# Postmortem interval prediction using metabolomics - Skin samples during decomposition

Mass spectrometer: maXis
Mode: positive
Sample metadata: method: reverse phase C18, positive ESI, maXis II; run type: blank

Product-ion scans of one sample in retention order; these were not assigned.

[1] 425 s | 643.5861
**major (> 40 %)** 171.012 643.583
**moderate (10–40 %)** 153.008 173.010 196.856 315.121 391.256 391.309 392.310 393.280 407.287
**minor (≤ 10 %)** 122.014 136.998 156.994 172.007 195.029 241.294 254.826 308.262 326.962 365.172 366.149 456.103 491.302 555.163 592.661 627.388

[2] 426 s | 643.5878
**major (> 40 %)** 171.014 391.310 643.586
**moderate (10–40 %)** 121.017 153.006 155.004 193.076 307.164 331.177 337.111 391.149 391.253 392.299 407.314 414.329 416.309 626.410
**minor (≤ 10 %)** 137.006 282.972 361.260 389.267 394.289 595.584 639.433 641.597

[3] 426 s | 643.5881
**major (> 40 %)** 171.014 643.593
**moderate (10–40 %)** 138.012 152.988 172.007 173.000 315.115 332.143 337.095 379.213 384.971 391.009 391.185 391.210 391.240 391.300 392.213 392.299 393.320 467.180 606.130
**minor (≤ 10 %)** 118.866 173.030 283.831 314.198 398.826 407.286 409.293 518.896 578.040 607.246 609.303 640.065

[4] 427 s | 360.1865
**major (> 40 %)** 163.080
**moderate (10–40 %)** 105.033 106.034 163.049 164.088 336.303 344.153 353.312 357.326
**minor (≤ 10 %)** 165.123

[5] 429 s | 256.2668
**major (> 40 %)** 256.264
**minor (≤ 10 %)** 95.081 149.128 196.883 231.051 248.185

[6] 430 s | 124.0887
**major (> 40 %)** 124.090
**moderate (10–40 %)** 124.058

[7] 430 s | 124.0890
**major (> 40 %)** 124.090
**moderate (10–40 %)** 123.994
**minor (≤ 10 %)** 124.327

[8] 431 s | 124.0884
**major (> 40 %)** 124.038 124.089

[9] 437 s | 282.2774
**major (> 40 %)** 97.064 100.075 109.092 183.156 247.243
**moderate (10–40 %)** 111.119 127.020 141.099 170.133 171.128 181.133 181.159 198.176 212.202 223.056 225.207 227.185 248.201 263.238 265.019 265.186 265.242 272.272 273.719

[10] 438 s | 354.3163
**major (> 40 %)** 331.301 354.318
**moderate (10–40 %)** 313.295 332.306 349.313
**minor (≤ 10 %)** 95.019 131.091 314.293 333.302 350.314

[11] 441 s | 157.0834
**major (> 40 %)** 157.085
**minor (≤ 10 %)** 81.330

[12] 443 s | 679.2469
**major (> 40 %)** 337.102 365.132
**moderate (10–40 %)** 338.108 353.282 366.131
**minor (≤ 10 %)** 347.087 366.067 385.272 581.320

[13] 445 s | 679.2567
**major (> 40 %)** 337.103 365.137
**moderate (10–40 %)** 338.108 353.295 366.142
**minor (≤ 10 %)** 171.020 335.194 337.040 365.011 366.040

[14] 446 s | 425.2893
**major (> 40 %)** 425.291
**moderate (10–40 %)** 409.218
**minor (≤ 10 %)** 198.867 287.051 364.974 366.154 386.766 409.357 422.098 423.271

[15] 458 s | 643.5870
**major (> 40 %)** 643.586
**moderate (10–40 %)** 153.003 171.015 391.307
**minor (≤ 10 %)** 121.014 137.013 141.024 152.983 154.979 155.000 155.020 170.957 172.020 173.021 173.999 178.038 209.090 254.826 314.779 334.691 337.101 338.113 340.967 369.281 373.298 389.267 389.297 389.875 392.261 392.298 407.302 408.305 527.075 605.050 609.311 625.590

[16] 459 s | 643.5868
**major (> 40 %)** 153.008 171.014 391.308 643.596
**moderate (10–40 %)** 93.126 121.013 133.085 138.012 139.004 153.993 155.020 170.980 172.016 172.997 173.012 365.145 389.272 391.237 392.306 393.273 393.325
**minor (≤ 10 %)** 136.996 137.013 138.984 171.993 178.031 231.133 268.779 337.096 390.309 391.196 407.302 421.285 516.388 546.571 641.505

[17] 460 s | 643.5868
**major (> 40 %)** 643.592
**moderate (10–40 %)** 122.011 155.006 171.012 172.016 391.303 392.305
**minor (≤ 10 %)** 121.023 136.994 137.013 153.008 196.868 221.092 258.845 285.012 305.127 310.261 337.095 389.272 391.233 392.223 393.302 393.344 394.289 433.351 467.392 499.931 530.369 604.388 608.972

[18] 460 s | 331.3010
**major (> 40 %)** 149.062
**moderate (10–40 %)** 86.104 105.035 207.117 261.169 284.882 313.289
**minor (≤ 10 %)** 149.012 181.122 259.200 295.185 329.244

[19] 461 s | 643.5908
**major (> 40 %)** 391.295 643.589
**moderate (10–40 %)** 171.016 171.992 392.306
**minor (≤ 10 %)** 122.018 137.011 153.003 153.989 155.019 157.011 157.991 172.018 172.992 196.858 256.919 258.820 299.111 301.258 312.191 312.795 337.116 366.135 374.292 389.274 391.043 391.173 392.226 393.286 405.199 407.303 415.319 438.198 532.028 562.258 615.513

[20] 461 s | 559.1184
**major (> 40 %)** 224.065 225.069 286.934 299.068 351.119 373.104
**moderate (10–40 %)** 161.118 223.051 241.061 268.013 270.930 297.075 300.066 312.297 337.110 355.036 355.072 356.074 359.096 372.106 375.081 381.055 430.090 430.958 437.041

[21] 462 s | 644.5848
**major (> 40 %)** 171.013 391.303 392.311
**moderate (10–40 %)** 121.013 137.010 153.001 154.006 154.981 155.021 170.976 172.019 174.015 221.106 233.089 254.827 319.079 391.256 393.295
**minor (≤ 10 %)** 156.004 200.828 334.016 392.267 395.295 407.310 410.308 627.427 642.476

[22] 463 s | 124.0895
**major (> 40 %)** 124.088
**moderate (10–40 %)** 109.321
**minor (≤ 10 %)** 83.990

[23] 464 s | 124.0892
**major (> 40 %)** 124.088
**moderate (10–40 %)** 123.078 124.052

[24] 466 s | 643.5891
**major (> 40 %)** 643.586
**moderate (10–40 %)** 121.018 153.005 171.020 391.262 391.305 392.297
**minor (≤ 10 %)** 100.876 136.993 137.018 139.009 140.980 154.981 155.017 170.960 170.992 172.016 173.010 174.119 175.054 189.027 196.868 207.094 292.827 299.234 316.760 319.143 321.230 337.080 373.298 391.888 393.297 407.251 407.300 409.297 612.224

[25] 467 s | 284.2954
**major (> 40 %)** 282.233

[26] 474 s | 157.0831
**major (> 40 %)** 157.084
**minor (≤ 10 %)** 102.091

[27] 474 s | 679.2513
**major (> 40 %)** 337.105 365.135
**moderate (10–40 %)** 338.107 353.285 366.142
**minor (≤ 10 %)** 166.987 284.270 337.241 350.272 359.181 365.000 366.049 367.140 383.127 657.468

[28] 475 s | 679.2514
**major (> 40 %)** 365.133
**moderate (10–40 %)** 337.104 353.283 366.143
**minor (≤ 10 %)** 187.074 202.779 310.890 317.215 338.129 339.085 353.190 355.178 359.772 364.255 365.296 366.104 367.147 368.275 394.254 566.123 616.417 676.601

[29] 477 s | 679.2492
**major (> 40 %)** 337.105 365.134
**moderate (10–40 %)** 338.109 353.284 366.133
**minor (≤ 10 %)** 337.006 338.073 339.122 349.273 366.055

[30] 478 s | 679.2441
**major (> 40 %)** 337.103 365.140
**moderate (10–40 %)** 338.116 353.287 366.140
**minor (≤ 10 %)** 243.101 253.046 327.137 336.989 337.048 337.336 338.089 339.118 359.768 365.008 367.143 391.324 675.922
